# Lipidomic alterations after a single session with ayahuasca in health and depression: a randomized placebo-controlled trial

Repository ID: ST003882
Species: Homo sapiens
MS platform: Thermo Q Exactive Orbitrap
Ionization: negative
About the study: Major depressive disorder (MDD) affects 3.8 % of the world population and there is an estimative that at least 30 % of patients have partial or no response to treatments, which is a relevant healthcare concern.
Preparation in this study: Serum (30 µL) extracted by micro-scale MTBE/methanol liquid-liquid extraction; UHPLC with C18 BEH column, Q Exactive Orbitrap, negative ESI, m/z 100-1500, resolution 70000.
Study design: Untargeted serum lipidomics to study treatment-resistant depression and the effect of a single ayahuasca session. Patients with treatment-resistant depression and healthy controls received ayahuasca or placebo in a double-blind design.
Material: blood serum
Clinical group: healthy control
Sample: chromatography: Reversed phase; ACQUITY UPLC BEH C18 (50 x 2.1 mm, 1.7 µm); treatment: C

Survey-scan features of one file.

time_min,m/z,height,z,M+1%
13.72,141.0245,1.3e5,-,-
13.72,257.2123,8.3e4,-,-
13.75,174.0019,2.7e5,-,-
13.75,173.0817,2.5e5,-,-
13.75,125.9001,2.3e5,-,-
13.75,140.9725,1.7e5,-,-
13.75,683.5945,1.3e5,-,-
13.75,283.2280,7.4e4,-,-
13.76,516.9231,1.8e5,-,-
13.76,440.9373,1.8e5,-,-
13.76,178.9507,1.4e5,-,-
13.76,171.0275,1.4e5,-,-
13.76,260.9538,1.0e5,-,-
13.77,358.9345,3.6e5,-,-
13.77,352.9172,3.2e5,-,-
13.77,434.9201,3.1e5,-,-
13.77,216.9096,1.1e5,-,-
13.77,214.1534,9.7e4,-,-
13.78,178.9632,2.7e5,-,-
13.78,282.9483,1.9e5,-,-
13.78,674.9123,8.1e4,-,-
13.79,200.9451,4.8e5,-,-
13.81,225.7959,1.2e5,-,-
13.81,149.0607,7.6e4,-,-
13.81,367.3578,7.4e4,-,-
13.82,147.9630,1.1e5,-,-
13.82,248.0799,8.0e4,-,-
13.82,197.0821,7.8e4,-,-
13.83,431.0301,7.7e4,-,-
13.86,146.9599,9.1e4,-,-
13.86,160.9114,7.3e4,-,-
13.87,275.1504,7.7e4,-,-
13.88,364.9289,7.4e4,-,-
